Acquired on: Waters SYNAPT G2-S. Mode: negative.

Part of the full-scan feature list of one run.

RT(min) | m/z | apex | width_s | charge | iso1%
4.71 | 213.114 | 3.0e2 | 5 | - | -
4.71 | 259.027 | 2.9e2 | 26 | - | -
4.71 | 376.163 | 2.6e2 | 3 | - | -
4.71 | 179.107 | 2.5e2 | 7 | - | -
4.71 | 696.181 | 2.4e2 | 20 | - | -
4.73 | 387.203 | 3.0e3 | 6 | 1 | 31
4.73 | 351.018 | 2.2e3 | 23 | 1 | 25
4.73 | 363.165 | 1.4e3 | 6 | 1 | 28
4.73 | 383.171 | 1.2e3 | 7 | - | -
4.73 | 455.189 | 3.6e2 | 5 | - | -
4.73 | 256.156 | 3.4e2 | 4 | - | -
4.73 | 209.119 | 3.3e2 | 7 | - | -
4.73 | 432.223 | 2.8e2 | 4 | - | -
4.73 | 399.129 | 2.3e2 | 23 | - | -
4.75 | 198.113 | 2.0e3 | 6 | - | -
4.75 | 389.146 | 1.1e3 | 8 | - | -
4.75 | 333.133 | 2.9e2 | 6 | - | -
4.75 | 146.961 | 2.4e2 | 17 | - | -
4.76 | 265.144 | 1.1e3 | 6 | - | -
4.76 | 431.230 | 4.2e2 | 6 | - | -
4.76 | 393.154 | 2.7e2 | 12 | - | -
4.76 | 508.220 | 2.4e2 | 9 | - | -
4.79 | 385.187 | 3.0e3 | 7 | 1 | 20
4.79 | 447.130 | 2.0e3 | 5 | - | -
4.79 | 174.956 | 1.3e3 | 49 | - | -
4.79 | 361.188 | 1.3e3 | 6 | 1 | 16
4.79 | 475.088 | 8.4e2 | 8 | 1 | 24
4.79 | 253.145 | 6.0e2 | 6 | - | -
4.79 | 193.035 | 3.7e2 | 18 | - | -
4.79 | 453.175 | 3.2e2 | 6 | - | -
4.79 | 392.083 | 2.2e2 | 11 | - | -
4.79 | 791.434 | 2.2e2 | 6 | 2 | 119
4.79 | 266.049 | 2.2e2 | 17 | - | -
4.81 | 347.171 | 3.1e3 | 5 | 1 | 22
4.81 | 377.197 | 2.8e3 | 6 | 1 | 27
4.81 | 365.018 | 1.9e3 | 43 | 1 | 24
4.81 | 337.124 | 3.6e2 | 4 | - | -
4.81 | 316.121 | 3.1e2 | 7 | - | -
4.81 | 282.099 | 2.3e2 | 5 | - | -
4.83 | 488.160 | 3.9e3 | 6 | 1 | 21
4.83 | 359.116 | 9.5e2 | 6 | - | -
4.83 | 473.146 | 7.7e2 | 4 | - | -
4.83 | 267.161 | 7.2e2 | 6 | - | -
4.83 | 347.207 | 6.3e2 | 7 | - | -
4.83 | 254.100 | 3.8e2 | 7 | - | -
4.83 | 316.072 | 2.3e2 | 5 | - | -
4.83 | 405.213 | 2.2e2 | 10 | - | -
4.84 | 186.113 | 4.0e3 | 5 | - | -
4.84 | 321.155 | 1.2e3 | 9 | 1 | 17
4.84 | 387.001 | 1.1e3 | 27 | - | -
4.84 | 284.150 | 9.7e2 | 4 | - | -
4.84 | 234.974 | 6.0e2 | 24 | - | -
4.84 | 332.061 | 3.7e2 | 5 | - | -
4.84 | 403.196 | 2.7e2 | 7 | - | -
4.84 | 523.102 | 2.2e2 | 20 | - | -
4.86 | 457.142 | 2.2e3 | 5 | - | -
4.86 | 395.169 | 1.3e3 | 5 | - | -
4.86 | 411.165 | 7.8e2 | 7 | - | -
4.86 | 119.034 | 6.6e2 | 4 | - | -
4.86 | 391.198 | 5.8e2 | 4 | - | -
4.86 | 253.017 | 5.4e2 | 19 | - | -
4.86 | 501.196 | 5.0e2 | 9 | - | -
4.86 | 525.130 | 4.4e2 | 6 | - | -
4.86 | 431.148 | 3.4e2 | 4 | - | -
4.86 | 196.097 | 3.2e2 | 6 | - | -
4.86 | 479.201 | 3.0e2 | 7 | - | -
4.88 | 425.182 | 3.2e3 | 5 | 1 | 29
4.88 | 323.161 | 1.4e3 | 5 | 1 | 18
4.88 | 210.077 | 7.6e2 | 5 | - | -
4.88 | 785.337 | 7.5e2 | 4 | - | -
4.88 | 509.162 | 7.4e2 | 5 | - | -
4.88 | 257.175 | 7.2e2 | 5 | - | -
4.88 | 439.160 | 7.1e2 | 5 | 1 | 39
4.88 | 179.056 | 7.1e2 | 5 | - | -
4.88 | 175.025 | 6.4e2 | 6 | - | -
4.88 | 473.111 | 6.0e2 | 6 | - | -
4.88 | 101.024 | 5.5e2 | 4 | - | -
4.88 | 219.138 | 3.5e2 | 5 | - | -
4.88 | 463.156 | 3.1e2 | 5 | - | -
4.88 | 513.237 | 2.3e2 | 7 | - | -
4.90 | 204.981 | 6.4e2 | 35 | - | -
4.90 | 401.038 | 4.1e2 | 17 | - | -
4.90 | 297.170 | 2.7e2 | 15 | - | -
4.90 | 301.003 | 2.3e2 | 21 | - | -
4.91 | 331.116 | 4.5e2 | 11 | - | -
4.91 | 493.168 | 3.7e2 | 4 | - | -
4.91 | 403.161 | 3.6e2 | 4 | - | -
4.91 | 479.113 | 3.5e2 | 14 | - | -
4.91 | 247.060 | 3.1e2 | 4 | - | -
4.91 | 285.062 | 2.4e2 | 26 | - | -
4.93 | 273.170 | 2.3e3 | 6 | - | -
4.93 | 256.155 | 1.1e3 | 6 | - | -
4.93 | 308.112 | 8.4e2 | 5 | - | -
4.93 | 204.068 | 7.6e2 | 8 | - | -
4.93 | 444.188 | 7.3e2 | 6 | - | -
4.93 | 271.155 | 5.4e2 | 7 | - | -
4.93 | 459.093 | 4.2e2 | 8 | - | -
4.93 | 183.103 | 3.8e2 | 9 | - | -
4.93 | 299.056 | 3.2e2 | 6 | - | -
4.93 | 371.136 | 2.8e2 | 7 | - | -
4.95 | 361.150 | 3.0e3 | 5 | 1 | 15
4.95 | 243.124 | 2.9e3 | 6 | 1 | 11
4.95 | 429.213 | 1.1e3 | 6 | 1 | 17
4.95 | 204.066 | 7.2e2 | 5 | - | -
4.95 | 265.106 | 6.8e2 | 6 | - | -
4.95 | 288.128 | 6.1e2 | 5 | - | -
4.95 | 199.132 | 2.9e2 | 8 | - | -
4.95 | 289.164 | 2.8e2 | 7 | - | -
4.98 | 221.079 | 3.4e3 | 6 | 1 | 13
4.98 | 199.097 | 2.2e3 | 6 | - | -
4.98 | 223.061 | 1.8e3 | 5 | - | -
4.98 | 212.002 | 1.2e3 | 42 | - | -
4.98 | 283.051 | 7.4e2 | 6 | - | -
4.98 | 417.213 | 5.8e2 | 6 | - | -
4.98 | 245.043 | 5.5e2 | 5 | - | -
4.98 | 221.118 | 5.5e2 | 7 | - | -
4.98 | 455.192 | 5.1e2 | 5 | - | -
4.98 | 203.069 | 4.8e2 | 6 | - | -
4.98 | 137.097 | 4.7e2 | 9 | - | -
4.98 | 237.053 | 4.0e2 | 6 | - | -
4.98 | 179.071 | 3.9e2 | 5 | - | -
4.98 | 429.137 | 2.8e2 | 7 | - | -
4.98 | 663.269 | 2.8e2 | 6 | - | -
4.98 | 123.044 | 2.6e2 | 7 | - | -
4.98 | 135.081 | 2.5e2 | 5 | - | -
4.98 | 463.126 | 2.3e2 | 14 | - | -
4.99 | 385.187 | 3.3e3 | 6 | 1 | 21
4.99 | 268.155 | 2.2e3 | 6 | - | -
4.99 | 391.104 | 9.1e2 | 6 | - | -
4.99 | 381.228 | 6.2e2 | 4 | - | -
4.99 | 382.017 | 4.8e2 | 15 | - | -
4.99 | 207.012 | 4.7e2 | 25 | - | -
4.99 | 246.077 | 4.5e2 | 5 | - | -
4.99 | 421.160 | 3.9e2 | 13 | - | -
4.99 | 443.192 | 2.6e2 | 8 | - | -
5.01 | 215.107 | 2.4e3 | 4 | 1 | 18
5.01 | 327.085 | 1.1e3 | 8 | 1 | 24
5.01 | 435.222 | 4.4e2 | 6 | - | -
5.01 | 291.091 | 3.2e2 | 52 | - | -
5.01 | 251.129 | 3.2e2 | 6 | - | -
5.01 | 759.253 | 2.7e2 | 9 | - | -
5.03 | 409.148 | 1.5e3 | 5 | - | -
5.03 | 353.034 | 8.6e2 | 23 | 1 | 18
5.03 | 227.108 | 8.4e2 | 4 | - | -
5.03 | 245.118 | 7.5e2 | 6 | - | -
5.03 | 515.086 | 7.0e2 | 15 | 1 | 40
5.03 | 286.166 | 6.5e2 | 7 | - | -
5.03 | 269.138 | 5.5e2 | 9 | - | -
5.03 | 393.160 | 5.3e2 | 7 | 1 | 41
5.03 | 343.915 | 3.4e2 | 34 | - | -
5.03 | 369.119 | 2.2e2 | 7 | - | -
5.04 | 284.150 | 3.0e3 | 5 | 1 | 18
5.04 | 483.105 | 9.5e2 | 6 | 1 | 17
5.04 | 347.187 | 6.1e2 | 3 | - | -
5.04 | 695.177 | 5.1e2 | 29 | - | -
5.04 | 285.135 | 3.1e2 | 7 | - | -
5.04 | 236.090 | 2.6e2 | 7 | - | -
5.04 | 495.189 | 2.4e2 | 5 | - | -
5.06 | 256.156 | 2.3e3 | 6 | 1 | 21
5.06 | 457.079 | 9.6e2 | 7 | 1 | 23
5.06 | 197.082 | 5.3e2 | 5 | - | -
5.06 | 359.170 | 3.9e2 | 8 | - | -
5.06 | 403.998 | 2.5e2 | 13 | - | -
5.06 | 145.930 | 2.4e2 | 44 | - | -
5.06 | 309.097 | 2.2e2 | 4 | - | -
5.08 | 323.137 | 1.3e3 | 5 | 1 | 36
5.08 | 288.181 | 8.9e2 | 4 | - | -
5.08 | 373.097 | 6.5e2 | 6 | - | -
5.08 | 273.170 | 5.1e2 | 10 | - | -
5.08 | 387.113 | 3.9e2 | 4 | - | -
5.08 | 376.143 | 3.2e2 | 9 | - | -
5.08 | 345.118 | 3.1e2 | 6 | - | -
5.08 | 324.147 | 2.7e2 | 7 | - | -
5.08 | 301.056 | 2.3e2 | 9 | - | -
5.08 | 227.129 | 2.2e2 | 18 | - | -
5.10 | 320.154 | 9.1e2 | 5 | - | -
5.10 | 427.196 | 5.2e2 | 5 | - | -
5.10 | 236.093 | 4.7e2 | 28 | - | -
5.11 | 379.143 | 2.3e3 | 10 | - | -
5.11 | 347.208 | 8.9e2 | 9 | - | -
5.11 | 130.966 | 6.7e2 | 36 | - | -
5.11 | 334.128 | 5.6e2 | 5 | - | -
5.11 | 461.074 | 4.8e2 | 9 | 1 | 38
5.11 | 425.181 | 3.5e2 | 7 | - | -
5.11 | 201.112 | 2.9e2 | 7 | - | -
5.11 | 381.151 | 2.7e2 | 5 | - | -
5.11 | 285.170 | 2.7e2 | 11 | - | -
5.11 | 431.228 | 2.3e2 | 7 | - | -
5.13 | 289.166 | 6.7e2 | 6 | - | -
5.13 | 270.049 | 5.7e2 | 26 | - | -
5.13 | 244.999 | 3.9e2 | 14 | - | -
5.13 | 695.168 | 2.5e2 | 6 | - | -
5.13 | 381.157 | 2.5e2 | 9 | - | -
5.13 | 425.144 | 2.4e2 | 11 | - | -
5.13 | 403.162 | 2.3e2 | 7 | - | -
5.13 | 383.015 | 2.1e2 | 17 | - | -
5.16 | 279.080 | 3.3e2 | 6 | - | -
5.18 | 451.159 | 1.8e3 | 8 | 1 | 34
5.18 | 448.220 | 1.4e3 | 5 | - | -
5.18 | 240.125 | 1.2e3 | 6 | - | -
5.18 | 193.035 | 1.1e3 | 9 | - | -
5.18 | 361.187 | 1.1e3 | 6 | - | -
5.18 | 380.147 | 4.9e2 | 12 | - | -
5.18 | 305.064 | 2.8e2 | 5 | - | -
5.18 | 767.353 | 2.7e2 | 5 | - | -
5.18 | 607.131 | 2.5e2 | 17 | - | -
5.18 | 519.143 | 2.4e2 | 12 | - | -
5.19 | 199.097 | 1.7e3 | 7 | 1 | 22
5.19 | 513.128 | 3.5e2 | 8 | - | -
5.19 | 264.084 | 2.8e2 | 4 | - | -
5.19 | 374.171 | 2.5e2 | 6 | - | -
5.19 | 411.204 | 2.5e2 | 11 | - | -
5.21 | 483.178 | 1.8e3 | 6 | 1 | 40
5.21 | 265.144 | 1.2e3 | 10 | 1 | 21
5.21 | 221.079 | 8.0e2 | 8 | - | -
5.21 | 443.192 | 7.0e2 | 9 | - | -
5.21 | 389.181 | 4.1e2 | 10 | - | -
5.21 | 479.104 | 3.3e2 | 11 | - | -
5.21 | 211.134 | 2.3e2 | 5 | - | -
5.23 | 269.046 | 3.0e3 | 34 | - | -
5.23 | 391.198 | 1.6e3 | 6 | 1 | 31
5.23 | 320.154 | 6.2e2 | 6 | - | -
5.23 | 196.099 | 6.0e2 | 9 | - | -
5.23 | 200.129 | 5.9e2 | 5 | - | -
5.23 | 157.086 | 5.8e2 | 6 | - | -
5.23 | 440.170 | 5.4e2 | 4 | - | -
5.23 | 333.134 | 2.4e2 | 12 | - | -
5.23 | 379.010 | 2.1e2 | 10 | - | -
5.24 | 403.106 | 3.7e2 | 4 | - | -
5.24 | 411.166 | 3.2e2 | 11 | - | -
5.24 | 395.171 | 2.3e2 | 7 | - | -
5.24 | 304.915 | 2.2e2 | 41 | - | -
5.24 | 261.099 | 2.1e2 | 6 | - | -
5.26 | 284.150 | 4.2e3 | 5 | 1 | 21
5.26 | 355.140 | 1.9e3 | 5 | 1 | 23
5.26 | 557.139 | 4.6e2 | 9 | - | -
5.26 | 291.093 | 3.6e2 | 13 | - | -
5.26 | 356.115 | 3.3e2 | 4 | - | -
5.26 | 399.168 | 3.1e2 | 7 | - | -
5.26 | 431.225 | 2.9e2 | 8 | - | -
5.28 | 381.014 | 2.2e3 | 50 | - | -
5.28 | 373.187 | 1.0e3 | 8 | - | -
5.28 | 475.089 | 1.0e3 | 5 | - | -
5.28 | 334.133 | 9.6e2 | 4 | - | -
5.28 | 435.224 | 8.5e2 | 5 | - | -
5.28 | 429.177 | 4.9e2 | 9 | 1 | 28
5.28 | 376.143 | 3.2e2 | 10 | - | -
5.28 | 171.102 | 2.8e2 | 16 | - | -
5.28 | 411.976 | 2.3e2 | 22 | - | -
5.30 | 245.139 | 1.5e3 | 6 | - | -
5.30 | 270.135 | 1.0e3 | 7 | - | -
5.30 | 256.156 | 7.4e2 | 6 | - | -
5.30 | 402.996 | 7.1e2 | 36 | - | -
5.30 | 339.110 | 5.4e2 | 8 | - | -
5.30 | 429.215 | 4.9e2 | 7 | 1 | 43
5.30 | 282.135 | 4.5e2 | 6 | - | -
5.30 | 379.014 | 4.3e2 | 26 | - | -
5.30 | 162.023 | 3.0e2 | 31 | - | -
5.30 | 286.164 | 2.8e2 | 7 | - | -
5.30 | 283.154 | 2.6e2 | 10 | - | -
5.31 | 473.146 | 4.1e3 | 6 | 1 | 24
5.31 | 339.107 | 7.6e2 | 8 | - | -
5.31 | 495.127 | 5.0e2 | 6 | - | -
5.31 | 417.214 | 4.7e2 | 15 | - | -
5.31 | 459.224 | 4.6e2 | 6 | - | -
5.34 | 266.140 | 2.5e3 | 6 | - | -
5.34 | 475.082 | 2.9e2 | 11 | - | -
5.36 | 456.158 | 1.2e3 | 22 | 1 | 21
5.36 | 254.101 | 1.0e3 | 6 | - | -
5.36 | 263.129 | 8.8e2 | 10 | - | -
5.36 | 316.072 | 7.2e2 | 5 | - | -
5.36 | 259.098 | 6.1e2 | 7 | - | -
5.36 | 157.123 | 4.0e2 | 4 | - | -
5.36 | 142.123 | 4.0e2 | 4 | - | -
5.36 | 236.094 | 3.3e2 | 16 | - | -
5.36 | 290.106 | 2.9e2 | 23 | - | -
5.38 | 271.116 | 7.2e2 | 4 | - | -
5.38 | 267.123 | 5.3e2 | 11 | 1 | 30
5.38 | 343.140 | 4.3e2 | 4 | - | -
5.38 | 385.187 | 4.0e2 | 7 | - | -
5.38 | 345.156 | 2.4e2 | 8 | - | -
5.38 | 509.040 | 2.3e2 | 17 | - | -
5.39 | 433.115 | 1.8e3 | 6 | 1 | 29
5.39 | 258.039 | 2.9e2 | 38 | - | -
5.41 | 273.077 | 3.0e3 | 7 | 1 | 14
5.41 | 191.144 | 6.0e2 | 4 | - | -
5.41 | 299.056 | 6.0e2 | 7 | - | -
5.41 | 323.198 | 5.7e2 | 5 | - | -
5.41 | 357.121 | 4.2e2 | 7 | - | -
5.41 | 224.048 | 4.0e2 | 5 | - | -
5.41 | 255.159 | 3.8e2 | 6 | - | -
5.41 | 243.159 | 2.5e2 | 7 | - | -
5.41 | 225.055 | 2.4e2 | 8 | - | -
5.43 | 471.092 | 2.1e3 | 5 | 1 | 23
5.43 | 474.074 | 6.8e2 | 6 | - | -
5.43 | 334.133 | 5.8e2 | 5 | - | -
5.43 | 495.055 | 5.4e2 | 7 | - | -
5.43 | 270.051 | 2.8e2 | 11 | - | -
5.43 | 383.008 | 2.6e2 | 8 | - | -
5.43 | 433.210 | 2.3e2 | 17 | - | -
5.43 | 321.038 | 2.1e2 | 4 | - | -
5.44 | 473.073 | 2.7e3 | 7 | 1 | 22
5.44 | 201.113 | 2.6e3 | 5 | 1 | 10
5.44 | 297.041 | 1.3e3 | 6 | - | -
5.44 | 283.050 | 8.3e2 | 4 | - | -
5.44 | 237.054 | 6.7e2 | 4 | - | -
5.44 | 289.068 | 4.3e2 | 6 | - | -
5.44 | 401.182 | 2.6e2 | 15 | - | -
5.46 | 473.146 | 3.4e3 | 6 | 1 | 26
5.46 | 280.119 | 8.9e2 | 4 | - | -
5.46 | 137.097 | 3.3e2 | 4 | - | -
5.48 | 439.161 | 2.5e3 | 6 | 1 | 16
5.48 | 175.024 | 1.5e3 | 6 | - | -
5.48 | 113.024 | 1.0e3 | 6 | - | -
5.48 | 439.068 | 7.7e2 | 5 | - | -
5.48 | 260.989 | 7.0e2 | 22 | - | -
5.48 | 149.024 | 6.1e2 | 6 | - | -
5.48 | 461.143 | 4.7e2 | 8 | - | -
5.48 | 423.169 | 3.1e2 | 8 | - | -
5.50 | 410.129 | 2.8e3 | 8 | 1 | 20
5.50 | 527.085 | 1.4e3 | 7 | 1 | 28
5.50 | 377.183 | 7.9e2 | 5 | - | -
5.50 | 399.166 | 3.5e2 | 6 | - | -
5.50 | 401.145 | 2.9e2 | 8 | - | -
5.50 | 330.134 | 2.6e2 | 9 | - | -
5.50 | 463.257 | 2.4e2 | 7 | - | -
5.52 | 387.167 | 1.9e3 | 5 | 1 | 19
5.52 | 199.134 | 3.8e2 | 9 | - | -
5.52 | 479.110 | 2.1e2 | 9 | - | -
5.54 | 243.124 | 9.6e2 | 6 | - | -
5.54 | 273.170 | 5.8e2 | 8 | - | -
5.54 | 598.128 | 5.4e2 | 8 | - | -
5.54 | 225.114 | 2.5e2 | 18 | - | -
5.54 | 478.120 | 2.3e2 | 7 | - | -
5.54 | 347.208 | 2.3e2 | 9 | - | -
5.56 | 270.134 | 6.2e2 | 5 | - | -
5.56 | 459.235 | 5.4e2 | 4 | - | -
5.56 | 369.117 | 5.1e2 | 11 | - | -
5.56 | 259.098 | 4.5e2 | 4 | - | -
5.56 | 269.138 | 4.3e2 | 9 | - | -
5.56 | 343.213 | 2.7e2 | 5 | - | -
5.58 | 242.140 | 3.3e3 | 4 | - | -
5.58 | 116.035 | 1.2e3 | 4 | - | -
5.58 | 453.175 | 9.1e2 | 8 | - | -
5.58 | 555.048 | 3.0e2 | 15 | - | -
5.58 | 415.162 | 3.0e2 | 5 | - | -
5.58 | 187.098 | 2.5e2 | 10 | - | -
5.58 | 359.171 | 2.5e2 | 8 | - | -
5.59 | 196.098 | 1.7e3 | 4 | - | -
5.59 | 191.019 | 2.7e2 | 25 | - | -
5.59 | 717.161 | 2.2e2 | 8 | - | -
5.61 | 397.149 | 1.7e3 | 5 | - | -
5.61 | 459.095 | 1.1e3 | 5 | - | -
5.61 | 447.130 | 9.7e2 | 5 | - | -
5.61 | 477.141 | 8.1e2 | 4 | - | -
5.61 | 329.028 | 6.8e2 | 19 | - | -
5.61 | 413.183 | 6.8e2 | 4 | - | -
5.61 | 345.155 | 3.8e2 | 7 | - | -
5.61 | 421.165 | 3.0e2 | 8 | - | -
5.61 | 315.103 | 2.9e2 | 9 | - | -
5.61 | 313.166 | 2.6e2 | 15 | - | -
5.61 | 313.126 | 2.3e2 | 8 | - | -
5.63 | 245.140 | 2.2e3 | 7 | 1 | 11
5.63 | 431.230 | 7.5e2 | 8 | - | -
5.63 | 254.140 | 5.7e2 | 8 | - | -
5.63 | 229.145 | 5.3e2 | 6 | - | -
5.63 | 101.024 | 2.5e2 | 8 | - | -
5.64 | 109.029 | 3.4e3 | 38 | 1 | 11
5.64 | 135.008 | 2.1e3 | 33 | 1 | 13
5.64 | 267.066 | 1.9e3 | 4 | - | -
5.64 | 175.025 | 1.8e3 | 6 | - | -
5.64 | 343.120 | 1.4e3 | 4 | - | -
5.64 | 355.119 | 1.2e3 | 4 | - | -
5.64 | 404.173 | 1.1e3 | 4 | 1 | 27
5.64 | 113.024 | 1.0e3 | 6 | - | -
5.64 | 511.087 | 1.0e3 | 4 | - | -
5.64 | 695.178 | 7.9e2 | 22 | 1 | 46
5.64 | 252.043 | 7.1e2 | 6 | - | -
5.64 | 166.087 | 6.8e2 | 4 | - | -
5.64 | 262.112 | 6.8e2 | 10 | - | -
5.64 | 299.186 | 6.2e2 | 6 | - | -
5.64 | 477.178 | 3.4e2 | 9 | - | -
5.64 | 486.182 | 2.3e2 | 17 | - | -
5.66 | 373.131 | 2.8e3 | 5 | - | -
5.66 | 543.046 | 9.4e2 | 29 | 1 | 35
5.66 | 280.119 | 6.7e2 | 3 | - | -
5.66 | 415.189 | 6.4e2 | 8 | - | -
5.66 | 273.986 | 4.8e2 | 17 | - | -
5.66 | 579.116 | 4.6e2 | 13 | - | -
5.66 | 285.041 | 4.5e2 | 5 | - | -
5.66 | 203.083 | 4.3e2 | 27 | - | -
5.66 | 361.151 | 2.4e2 | 12 | - | -
5.68 | 557.135 | 2.8e3 | 16 | 1 | 26
5.68 | 507.152 | 1.7e3 | 4 | - | -
5.68 | 201.113 | 1.3e3 | 6 | - | -
5.68 | 401.145 | 6.6e2 | 5 | - | -
5.68 | 273.076 | 5.6e2 | 7 | - | -
5.68 | 445.079 | 5.2e2 | 5 | - | -
5.68 | 297.170 | 4.5e2 | 9 | - | -
5.68 | 475.088 | 2.3e2 | 8 | - | -
